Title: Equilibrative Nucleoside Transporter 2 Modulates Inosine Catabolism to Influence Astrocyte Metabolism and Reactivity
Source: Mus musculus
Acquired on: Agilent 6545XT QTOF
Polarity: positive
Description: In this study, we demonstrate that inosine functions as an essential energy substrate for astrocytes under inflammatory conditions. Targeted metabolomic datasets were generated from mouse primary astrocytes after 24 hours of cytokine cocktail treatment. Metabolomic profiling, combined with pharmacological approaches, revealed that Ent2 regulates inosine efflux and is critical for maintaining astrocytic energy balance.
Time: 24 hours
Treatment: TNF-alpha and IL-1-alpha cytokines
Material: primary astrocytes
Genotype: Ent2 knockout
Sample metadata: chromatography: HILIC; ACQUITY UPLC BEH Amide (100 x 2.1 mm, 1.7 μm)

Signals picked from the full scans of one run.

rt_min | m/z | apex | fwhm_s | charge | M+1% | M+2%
0.17 | 83.998 | 2.8e2 | 8 | - | - | -
0.17 | 123.055 | 2.4e2 | 5 | - | - | -
0.20 | 153.138 | 3.4e2 | 9 | - | - | -
0.21 | 290.883 | 3.5e2 | 9 | - | - | -
0.22 | 180.978 | 3.2e2 | 4 | - | - | -
0.24 | 74.096 | 4.1e2 | 16 | - | - | -
0.24 | 266.864 | 3.3e2 | 10 | - | - | -
0.25 | 124.076 | 4.2e2 | 9 | - | - | -
0.26 | 391.283 | 3.4e2 | 30 | - | - | -
0.26 | 288.288 | 2.6e2 | 8 | - | - | -
0.27 | 139.094 | 3.2e2 | 11 | - | - | -
0.28 | 117.110 | 3.4e2 | 10 | - | - | -
0.31 | 266.865 | 4.0e2 | 4 | - | - | -
0.32 | 91.054 | 3.6e2 | 32 | - | - | -
0.35 | 70.065 | 3.9e2 | 11 | - | - | -
0.35 | 83.998 | 3.4e2 | 2 | - | - | -
0.36 | 153.091 | 3.5e2 | 10 | - | - | -
0.37 | 146.925 | 2.9e2 | 5 | - | - | -
0.40 | 153.138 | 3.4e2 | 7 | - | - | -
0.40 | 290.882 | 3.4e2 | 6 | - | - | -
0.41 | 180.978 | 2.7e2 | 7 | - | - | -
0.42 | 141.091 | 3.5e2 | 4 | - | - | -
0.43 | 119.088 | 3.5e2 | 2 | - | - | -
0.45 | 122.096 | 3.3e2 | 5 | - | - | -
0.46 | 70.065 | 3.1e2 | 2 | - | - | -
0.46 | 137.097 | 3.1e2 | 4 | - | - | -
0.47 | 115.076 | 4.3e2 | 8 | - | - | -
0.50 | 393.285 | 3.3e2 | 8 | - | - | -
0.50 | 288.288 | 2.9e2 | 9 | - | - | -
0.51 | 153.091 | 3.6e2 | 6 | - | - | -
0.51 | 118.122 | 2.2e2 | 6 | - | - | -
0.52 | 112.095 | 4.1e2 | 30 | - | - | -
0.52 | 82.065 | 3.1e2 | 4 | - | - | -
0.55 | 125.071 | 4.1e2 | 38 | - | - | -
0.56 | 180.978 | 3.3e2 | 4 | - | - | -
0.56 | 78.956 | 2.8e2 | 5 | - | - | -
0.56 | 149.024 | 2.8e2 | 5 | - | - | -
0.56 | 74.096 | 2.7e2 | 3 | - | - | -
0.59 | 109.064 | 3.8e2 | 8 | - | - | -
0.59 | 83.998 | 3.1e2 | 4 | - | - | -
0.60 | 55.054 | 2.8e2 | 4 | - | - | -
0.61 | 70.065 | 3.7e2 | 12 | - | - | -
0.61 | 137.097 | 2.7e2 | 4 | - | - | -
0.62 | 110.071 | 5.2e2 | 18 | - | - | -
0.65 | 288.288 | 2.8e2 | 5 | - | - | -
0.66 | 153.138 | 2.9e2 | 10 | - | - | -
0.68 | 124.086 | 5.3e2 | 34 | - | - | -
0.69 | 82.065 | 3.2e2 | 6 | - | - | -
0.70 | 77.038 | 4.0e2 | 10 | - | - | -
0.70 | 109.064 | 3.3e2 | 5 | - | - | -
0.72 | 84.996 | 3.7e2 | 12 | - | - | -
0.73 | 290.883 | 3.1e2 | 13 | - | - | -
0.73 | 79.054 | 2.8e2 | 2 | - | - | -
0.75 | 169.086 | 3.9e2 | 25 | - | - | -
0.79 | 247.003 | 4.1e2 | 40 | - | - | -
0.80 | 112.095 | 4.3e2 | 13 | - | - | -
0.81 | 637.303 | 1.5e3 | 2 | - | - | -
0.81 | 659.285 | 1.4e3 | 2 | - | - | -
0.82 | 167.055 | 1.3e3 | 2 | - | - | -
0.82 | 445.118 | 1.3e3 | 2 | - | - | -
0.82 | 281.050 | 1.3e3 | 2 | - | - | -
0.82 | 628.192 | 1.2e3 | 3 | 1 | 51 | 36
0.82 | 207.031 | 1.1e3 | 3 | - | - | -
0.82 | 480.155 | 1.0e3 | 2 | 1 | 43 | -
0.82 | 444.378 | 9.0e2 | 2 | - | - | -
0.82 | 313.272 | 7.6e2 | 2 | - | - | -
0.82 | 686.356 | 6.1e2 | 2 | - | - | -
0.82 | 485.111 | 5.8e2 | 2 | - | - | -
0.82 | 355.069 | 5.0e2 | 2 | - | - | -
0.82 | 115.076 | 4.3e2 | 16 | - | - | -
0.82 | 537.147 | 3.8e2 | 2 | - | - | -
0.82 | 153.091 | 3.6e2 | 4 | - | - | -
0.83 | 502.315 | 1.5e3 | 2 | - | - | -
0.83 | 485.289 | 1.4e3 | 2 | - | - | -
0.83 | 548.299 | 1.4e3 | 3 | 1 | 31 | -
0.83 | 299.161 | 1.4e3 | 2 | - | - | -
0.83 | 149.045 | 8.4e2 | 3 | - | - | -
0.83 | 389.111 | 8.4e2 | 2 | - | - | -
0.83 | 109.101 | 3.4e2 | 5 | - | - | -
0.84 | 113.060 | 1.3e3 | 3 | - | - | -
0.84 | 91.054 | 6.9e2 | 4 | - | - | -
0.84 | 458.346 | 6.6e2 | 2 | - | - | -
0.84 | 292.201 | 6.0e2 | 2 | - | - | -
0.84 | 355.283 | 6.0e2 | 2 | - | - | -
0.84 | 77.038 | 4.5e2 | 5 | - | - | -
0.84 | 397.201 | 4.0e2 | 2 | - | - | -
0.85 | 281.138 | 1.4e3 | 3 | - | - | -
0.85 | 546.398 | 1.2e3 | 2 | - | - | -
0.85 | 502.372 | 1.0e3 | 2 | - | - | -
0.85 | 590.424 | 8.7e2 | 2 | - | - | -
0.85 | 253.996 | 6.6e2 | 9 | - | - | -
0.85 | 634.451 | 6.5e2 | 3 | - | - | -
0.85 | 725.920 | 6.4e2 | 9 | - | - | -
0.85 | 1076.866 | 5.6e2 | 9 | - | - | -
0.85 | 107.086 | 5.3e2 | 4 | - | - | -
0.85 | 602.946 | 5.1e2 | 14 | - | - | -
0.85 | 678.476 | 4.9e2 | 2 | - | - | -
0.85 | 526.430 | 4.5e2 | 2 | - | - | -
0.85 | 722.502 | 4.0e2 | 2 | - | - | -
0.85 | 295.116 | 3.4e2 | 2 | - | - | -
